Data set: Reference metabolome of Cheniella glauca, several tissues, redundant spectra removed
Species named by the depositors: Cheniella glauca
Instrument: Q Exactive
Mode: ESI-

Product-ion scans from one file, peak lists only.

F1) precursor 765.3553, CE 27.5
59.0125;41
61.9870;23
71.0125;33
88.9867;17
89.0231;28
101.0232;28
113.0232;11
125.0235;11
125.0959;10
163.1119;10
185.1177;9
209.1177;40
245.1910;15
289.1808;80
307.1914;100
397.1351;56
415.1461;48
705.3361;10

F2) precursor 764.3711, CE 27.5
61.9870;100

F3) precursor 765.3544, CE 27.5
60.9917;18
87.0075;5
88.0027;5
88.9868;100
89.0231;33
148.9091;3
397.1355;2

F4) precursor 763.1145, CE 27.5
63.0226;4
65.0019;11
83.0126;6
107.0127;21
151.0027;96
152.0069;2
169.0134;5
178.9977;100
180.0009;2
259.0249;2
271.0243;7
287.0194;4
299.0194;3
300.0263;3
301.0349;3
315.0143;30
316.0194;2
447.0948;4

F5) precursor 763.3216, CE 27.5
78.9577;4
79.9561;3
96.9589;100

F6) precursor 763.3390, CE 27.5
60.9918;17
87.0076;2
88.0027;2
88.9868;100
89.0232;6
209.1179;5

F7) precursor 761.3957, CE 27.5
59.0125;5
71.0125;3
83.0490;4
88.9867;3
101.0230;3
195.1384;8
205.1227;8
209.1177;100
210.1218;5
223.1334;81
224.1368;4
227.1283;17
235.0818;3
253.0929;7
261.1493;3
445.2085;4
459.2226;10
651.3359;4

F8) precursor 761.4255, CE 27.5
59.0127;11
61.9870;27
119.9722;12
185.1180;35
211.1329;47
223.9743;12
240.0557;12
277.2178;100
417.0337;11
433.8243;12
761.4212;27

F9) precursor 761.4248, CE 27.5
78.9578;60
82.0187;22
100.9909;21
185.1176;67
211.1333;71
277.2165;100
279.2343;47
382.1897;27
579.2032;23
666.8849;24
761.4329;52

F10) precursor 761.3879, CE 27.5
59.0124;47
61.9871;100
78.9577;69
96.9591;18
171.1023;22
197.1178;65
209.1180;87
210.1214;31
211.1331;42
227.1285;24
233.1138;13
291.1960;18
293.2120;42
294.2136;29
309.2076;33
311.2221;20
433.2055;21
752.1479;15

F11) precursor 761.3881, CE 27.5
59.0123;10
61.9870;30
78.9576;28
83.0486;11
163.1117;8
171.1013;9
197.1175;12
198.1183;6
209.1176;100
210.1207;30
211.1336;12
227.1281;26
228.1322;7
233.1159;9
293.2120;34
294.2159;16
309.2062;12
527.2842;6

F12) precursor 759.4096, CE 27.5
71.0126;15
78.9577;39
80.9640;13
123.0468;14
152.9942;25
158.0907;13
171.1014;17
199.1332;14
209.1175;65
227.1286;79
235.0816;13
253.0916;14
253.2170;41
277.2173;100
279.2343;13
463.2175;34
723.4309;23
759.4175;21

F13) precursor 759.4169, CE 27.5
59.0125;9
61.9870;9
82.9528;6
84.9499;18
171.1018;100
172.1051;4
197.1176;14
209.1177;13
210.1199;5
211.1345;12
223.1337;4
227.1286;4
235.0819;6
253.0916;12
291.1964;16
309.2069;31
311.2216;6
312.2262;5

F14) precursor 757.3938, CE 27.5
61.9870;16
71.0126;11
78.9577;100
109.0648;15
113.0225;11
152.9949;47
207.1021;67
209.1173;16
225.1122;26
253.0926;14
255.2321;15
277.2172;70
279.2333;12
281.2474;11
293.2126;11
311.2227;16
447.2120;14
721.4188;41

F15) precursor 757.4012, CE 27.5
59.0125;17
71.0125;6
78.9577;5
101.0232;3
171.1017;100
172.1057;4
185.1173;4
209.1177;12
210.1212;3
211.1339;10
227.1280;4
235.0818;3
245.1903;5
253.0930;12
289.1808;31
291.1951;4
293.2120;6
307.1916;25

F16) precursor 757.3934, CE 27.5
61.9872;9
78.9576;100
152.9944;48
207.1023;11
209.1161;15
225.1128;34
277.2161;24
291.1958;13
293.2115;17
309.2042;9
311.2238;14
445.2001;13
447.2140;12
461.2029;12
548.0261;9
573.4349;9
711.8974;9
739.4233;10

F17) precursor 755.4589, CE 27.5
59.0124;9
71.0125;4
78.9577;3
87.0074;5
101.0234;2
113.0231;2
181.1229;2
199.1332;100
200.1366;5
209.1170;4
235.0815;4
253.0923;15
255.2337;2
277.2170;77
278.2207;6
435.2230;4
459.3488;3
737.4123;2

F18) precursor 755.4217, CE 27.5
59.0125;5
71.0125;4
83.0488;4
89.0231;2
101.0232;3
111.0803;6
163.1119;4
165.1276;3
197.1176;28
209.1176;100
210.1210;4
211.1332;7
227.1284;12
235.0821;3
253.0926;15
291.1964;15
309.2069;45
310.2107;3

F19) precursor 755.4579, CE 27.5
59.0125;3
71.0125;5
78.9578;3
83.0490;5
101.0233;2
113.0232;2
163.1118;2
209.1176;100
210.1213;6
227.1284;9
253.0929;8
277.2171;56
278.2202;3
737.4072;2

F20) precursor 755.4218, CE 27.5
59.0124;4
71.0125;4
83.0490;5
101.0231;3
111.0803;5
163.1118;4
165.1277;4
171.1017;3
197.1176;24
209.1176;100
210.1211;5
211.1333;6
227.1283;15
235.0815;3
253.0926;14
291.1965;19
309.2069;43
310.2108;3

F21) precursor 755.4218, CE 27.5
59.0124;6
71.0125;4
83.0489;4
89.0230;3
101.0231;4
111.0804;3
163.1120;5
165.1275;3
197.1176;21
209.1176;100
210.1209;5
211.1332;8
227.1283;15
235.0818;4
253.0925;15
291.1965;14
309.2069;46
310.2103;4

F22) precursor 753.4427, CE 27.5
59.0125;18
71.0124;6
75.0073;4
85.0281;5
99.0074;2
101.0231;3
113.0233;6
169.1222;3
197.1175;76
198.1206;4
211.1332;12
235.0813;5
253.0921;8
277.2169;100
278.2206;10
721.4160;10
722.4191;2
753.4397;11

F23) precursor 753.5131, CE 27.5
59.0123;3
72.9918;6
75.0074;100
81.0332;3
83.0490;9
225.1602;3
675.4778;3
677.4932;4
693.4910;40
694.4949;6

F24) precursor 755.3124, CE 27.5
72.9917;17
87.0073;4
96.9589;7
103.0025;5
162.0312;4
163.0393;5
172.0523;6
179.0341;5
201.0916;13
217.0862;4
219.1025;7
229.0865;11
231.1023;5
259.0975;5
277.1071;5
367.1032;100
368.1070;7
403.1974;5

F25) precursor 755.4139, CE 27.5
71.0494;76
78.9577;57
79.8730;33
221.1323;31
223.1332;100
235.2294;36
277.2175;93
279.1821;34
395.2196;35
430.0832;45
481.8577;39

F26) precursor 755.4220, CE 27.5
59.0125;5
71.0125;4
83.0489;4
89.0230;3
101.0232;3
163.1120;5
165.1274;4
171.1018;7
197.1176;9
209.1176;100
210.1211;5
211.1332;6
227.1283;18
235.0821;3
253.0925;13
291.1966;23
309.2070;40
310.2104;3

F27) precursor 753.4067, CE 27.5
59.0125;6
71.0125;5
83.0489;5
101.0232;4
109.0647;4
163.1119;9
197.1177;5
207.1018;9
209.1176;100
210.1209;5
225.1126;6
227.1284;13
245.1908;7
253.0926;10
289.1809;29
307.1915;25
309.2080;5
753.4062;8

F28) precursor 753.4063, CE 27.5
59.0125;8
71.0125;6
83.0490;6
101.0232;5
163.1120;8
165.1275;4
197.1177;16
207.1022;9
209.1177;100
210.1211;5
225.1125;6
227.1284;13
245.1907;6
253.0927;11
289.1810;29
307.1915;28
309.2070;6
753.4059;23

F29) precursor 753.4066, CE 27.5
59.0125;7
61.9870;5
71.0126;6
83.0490;5
101.0234;5
109.0647;10
163.1120;6
171.1016;8
207.1020;6
209.1176;100
210.1211;5
225.1126;8
227.1284;13
253.0928;13
289.1809;81
290.1848;6
307.1915;5
735.3981;6

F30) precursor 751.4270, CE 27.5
59.0125;21
71.0125;14
89.0232;9
101.0233;11
113.0234;9
195.1384;25
221.1176;64
223.1334;85
224.1366;11
235.0819;10
239.1284;100
253.0923;30
291.1964;55
293.2121;91
294.2156;9
309.2057;11
475.2161;13
751.4270;13

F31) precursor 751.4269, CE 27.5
59.0125;7
71.0125;5
89.0231;4
101.0232;6
111.0804;9
169.1226;4
195.1384;10
197.1176;46
205.1229;9
211.1334;7
223.1335;100
224.1369;6
235.0821;4
253.0927;22
291.1965;17
309.2070;64
310.2105;5
459.2237;8

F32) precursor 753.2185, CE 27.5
96.9589;23
109.0284;8
119.0489;6
123.0440;6
125.0233;82
137.0235;9
151.0390;7
161.0599;6
169.0133;100
209.1171;12
245.0813;8
271.0616;6
281.0808;6
289.0711;30
419.1146;12
441.0823;7
481.1496;6
601.2073;27

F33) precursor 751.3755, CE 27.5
59.0125;24
61.9870;87
71.0125;23
87.0075;9
89.0230;18
101.0233;18
113.0234;8
125.0232;10
143.1067;15
209.1178;77
211.1336;27
223.1332;9
227.1285;9
235.0814;8
293.2124;100
294.2154;8
397.1352;40
415.1453;35

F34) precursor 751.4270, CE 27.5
59.0125;8
71.0125;6
101.0232;6
179.1436;5
195.1384;17
205.1228;11
221.1182;8
223.1334;100
224.1367;6
235.0816;6
253.0925;15
291.1966;30
293.2120;11
309.2069;83
310.2105;5
459.2234;9
545.2972;11
751.4267;6

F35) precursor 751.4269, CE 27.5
59.0125;7
71.0125;5
101.0232;5
111.0804;8
167.1068;4
179.1432;4
195.1382;10
197.1176;42
205.1226;10
211.1334;6
223.1333;100
224.1367;6
235.0818;4
253.0926;16
291.1966;16
309.2069;48
310.2107;4
459.2232;9

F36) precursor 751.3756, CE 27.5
59.0125;8
71.0126;11
72.9918;4
75.0074;14
83.0489;6
85.0282;15
87.0074;3
99.0076;6
113.0233;14
163.1119;5
165.1279;4
209.1177;100
210.1212;7
227.1283;11
687.3228;18
719.3491;31
720.3496;5
751.3768;26

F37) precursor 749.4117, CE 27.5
57.0333;2
59.0125;9
71.0125;11
72.9918;5
75.0075;13
85.0282;14
87.0074;5
95.0126;4
99.0075;8
113.0233;19
175.0239;3
195.1383;7
205.1228;4
223.1333;24
249.0614;2
293.2121;15
473.2025;3
749.4111;100

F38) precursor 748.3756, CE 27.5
61.9870;100
211.1333;2
223.1334;2

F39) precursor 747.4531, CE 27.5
59.0125;14
71.0125;19
72.9917;7
75.0074;22
85.0282;23
87.0074;8
95.0126;6
99.0075;14
113.0233;27
117.0181;4
175.0242;4
209.1176;39
255.2327;91
256.2359;6
505.3026;4
715.4268;100
716.4297;20
747.4532;69

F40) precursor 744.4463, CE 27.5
78.9577;19
83.0489;8
84.0203;2
163.1116;7
165.1277;5
168.0420;5
209.1177;100
210.1210;6
224.0686;4
227.1285;29
277.2170;44
278.2197;3
502.2935;5
712.4207;7
744.4468;31

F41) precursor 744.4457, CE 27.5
61.9870;2
78.9577;17
83.0489;3
168.0422;5
209.1177;32
224.0689;2
227.1285;7
277.2171;100
278.2201;8
484.2294;2
712.4182;6
744.4455;25

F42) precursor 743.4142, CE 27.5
78.9577;86
152.9949;63
211.1328;79
255.2323;54
277.2169;76
279.2318;100
281.2508;27
491.4963;30
507.2734;86

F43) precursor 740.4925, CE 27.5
59.0125;4
61.9870;100
83.0489;4
678.5000;3
679.5023;12
680.5051;20

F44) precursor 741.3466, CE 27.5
59.0126;2
209.1176;100
210.1211;7
227.1284;25
235.0816;3
253.0919;4
445.2087;8
741.3450;20

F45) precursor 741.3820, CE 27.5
59.0125;31
71.0125;27
101.0232;20
113.0233;13
151.1118;15
169.1224;100
171.1012;28
185.1178;26
197.1177;46
199.1331;14
209.1174;23
211.1338;87
212.1366;23
213.1128;26
253.0932;26
291.1964;33
309.2075;37
447.2234;11

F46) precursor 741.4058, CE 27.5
59.0125;6
71.0125;7
89.0232;5
97.0646;5
101.0232;6
151.1119;19
169.1225;95
197.1177;18
209.1178;5
211.1334;12
212.1368;4
213.1126;12
227.1292;4
253.0931;7
291.1965;8
309.2065;11
449.2018;5
741.4064;100

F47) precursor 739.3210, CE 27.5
78.9578;5
79.9560;3
96.9588;100
209.1177;3
211.1335;4
485.1699;2

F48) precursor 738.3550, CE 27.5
61.9870;100
209.1176;2
211.1332;4
399.1396;2

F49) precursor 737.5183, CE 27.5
59.0125;19
81.0333;6
83.0489;17
224.1765;3
225.1603;17
451.3289;11
659.4861;2
677.4966;100
678.4998;15

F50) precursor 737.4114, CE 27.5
59.0125;11
71.0126;9
75.0075;9
78.9577;6
85.0282;9
99.0073;5
101.0233;5
113.0233;10
169.1227;8
197.1176;28
209.1177;12
211.1330;7
223.0970;4
253.0923;4
277.2171;56
278.2202;6
293.2118;4
737.4111;100

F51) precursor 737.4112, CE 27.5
59.0125;7
69.0332;3
71.0125;7
89.0231;3
101.0231;4
113.0232;3
161.0962;3
179.1067;8
197.1175;92
198.1211;5
209.1176;3
223.0974;4
241.1080;4
253.0921;4
277.2169;35
278.2206;4
477.1987;3
737.4110;100

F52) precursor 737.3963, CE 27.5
59.0124;4
61.9870;19
71.0125;4
80.9639;2
83.0488;4
87.0076;2
96.9589;2
113.0232;2
163.1121;3
165.1273;3
171.1017;2
209.1176;100
210.1215;7
227.1281;13
253.0913;6
445.2068;3
687.3206;2
719.3444;3

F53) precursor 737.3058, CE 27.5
71.0125;9
78.9846;8
79.9560;14
80.9639;79
94.9796;19
106.9798;4
122.9748;5
125.0232;5
134.9745;6
148.9902;8
152.9852;8
164.9854;18
171.1013;4
206.9959;5
209.1174;11
225.0068;31
509.1699;5
737.3055;100

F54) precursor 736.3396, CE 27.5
61.9870;100

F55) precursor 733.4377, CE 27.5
57.0333;4
59.0125;18
71.0125;19
72.9917;7
75.0074;21
85.0282;23
87.0074;8
95.0126;7
99.0075;13
113.0232;20
201.1125;19
209.1176;23
255.2325;91
256.2364;7
689.4109;13
715.4267;58
716.4315;11
733.4370;100

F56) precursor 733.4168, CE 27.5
59.0125;7
71.0126;4
89.0232;3
101.0233;3
111.0804;9
167.1069;5
179.1067;3
179.1431;3
195.1383;15
205.1228;10
223.1334;84
224.1369;4
235.0818;4
253.0926;10
291.1965;100
292.2000;6
459.2237;8
527.2859;7

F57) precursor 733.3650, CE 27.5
59.0124;3
61.9869;3
71.0124;3
83.0489;5
85.0282;2
89.0229;3
101.0229;3
113.0230;2
125.0229;3
163.1120;5
171.1024;4
197.1170;3
209.1177;100
210.1209;6
227.1285;16
253.0915;5
269.0726;2
701.3035;3

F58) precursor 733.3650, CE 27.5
59.0125;5
71.0123;4
83.0489;3
89.0232;4
125.0231;3
163.1118;3
165.1277;3
171.1014;4
199.1329;6
209.1177;100
210.1213;6
211.1325;2
227.1288;21
249.1100;2
253.0918;7
269.0735;3
287.0852;3
313.0470;2

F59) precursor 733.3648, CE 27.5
59.0125;45
71.0125;61
78.9175;33
78.9578;10
109.0646;19
163.1122;11
171.1014;10
207.1019;43
209.1174;32
211.1332;100
223.1324;11
225.1124;33
227.1285;18
253.0929;12
291.1969;13
401.2334;9
461.2022;8
655.3318;15

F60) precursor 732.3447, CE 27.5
61.9870;100

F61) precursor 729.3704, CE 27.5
59.0125;8
71.0126;7
83.0488;6
89.0231;5
101.0232;4
195.1388;10
197.1180;6
201.1124;34
205.1223;8
209.1176;99
210.1214;5
223.1334;100
224.1367;4
227.1279;18
235.0818;5
253.0926;17
309.2072;15
459.2243;13

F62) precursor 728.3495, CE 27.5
61.9870;100
223.1334;4
224.1369;3

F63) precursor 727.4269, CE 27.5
59.0125;21
71.0124;2
101.0230;2
171.1017;91
172.1054;4
209.1171;3
235.0816;3
253.0925;9
277.2170;100
278.2205;9

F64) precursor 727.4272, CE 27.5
59.0125;16
171.1017;100
172.1053;4
235.0822;2
253.0922;7
277.2170;50
278.2209;4
407.1933;3

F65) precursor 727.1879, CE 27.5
72.9918;24
93.0334;11
96.9588;11
107.0489;9
117.0334;16
119.0490;16
145.0285;100
149.0599;7
163.0390;20
165.0548;93
179.0345;10
193.0497;17
211.0759;53
223.0758;17
255.0507;66
311.0925;14
565.1354;21
727.1852;21

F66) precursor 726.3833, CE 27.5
59.0125;3
71.0125;2
78.9578;13
80.0255;2
81.0333;2
83.0490;8
163.1118;5
165.1275;4
168.0421;3
209.1177;100
210.1214;5
224.0695;2
227.1283;22
694.3563;8
726.3844;30

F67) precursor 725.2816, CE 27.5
59.0124;2
71.0124;3
79.0176;4
93.0334;3
111.0441;3
119.0490;17
125.0235;4
135.0443;9
139.0752;3
151.0755;6
152.0834;3
179.0341;17
204.1147;4
205.0498;2
219.1381;6
263.1286;5
299.0922;100
300.0954;9

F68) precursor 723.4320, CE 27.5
59.0125;4
71.0124;3
83.0489;3
101.0232;3
163.1117;2
209.1176;74
210.1209;5
227.1283;10
235.0818;5
253.0923;9
277.2169;100
278.2206;9

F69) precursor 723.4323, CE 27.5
59.0125;6
71.0126;4
183.1382;6
195.1383;5
199.1332;5
209.1176;33
211.1332;100
212.1366;5
223.1331;4
227.1284;17
235.0817;5
253.0926;17
275.2017;5
277.2170;33
278.2204;4
293.2121;58
294.2154;5
447.2235;5

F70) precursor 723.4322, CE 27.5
59.0125;4
71.0125;3
83.0490;5
163.1119;4
165.1276;2
209.1176;100
210.1210;7
227.1283;11
253.0926;8
277.2171;51
278.2205;5

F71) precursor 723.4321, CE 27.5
59.0125;4
71.0125;3
89.0231;2
101.0231;3
183.1382;6
195.1381;5
209.1177;14
211.1332;100
212.1366;6
223.1334;3
235.0819;4
253.0925;14
275.2010;4
277.2171;9
293.2120;57
294.2152;5
447.2234;5

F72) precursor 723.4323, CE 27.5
59.0125;5
71.0125;4
89.0231;2
101.0231;4
183.1384;7
195.1384;6
209.1177;18
211.1333;100
212.1368;7
223.1333;4
235.0821;3
253.0926;13
275.2014;5
277.2169;9
293.2121;58
294.2154;5
447.2237;4

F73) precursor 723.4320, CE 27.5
59.0125;4
71.0125;4
83.0489;5
89.0231;2
101.0231;2
113.0233;2
163.1119;4
165.1276;2
209.1176;100
210.1210;6
227.1283;11
235.0818;3
253.0926;8
277.2170;70
278.2206;6

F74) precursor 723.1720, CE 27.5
57.0332;17
109.0284;10
123.0438;6
125.0234;100
137.0234;20
145.0286;7
161.0236;25
175.0395;7
177.0186;8
245.0818;6
271.0602;6
273.0405;5
287.0565;7
289.0718;28
299.0562;7
407.0771;33
425.0880;8
451.1039;10
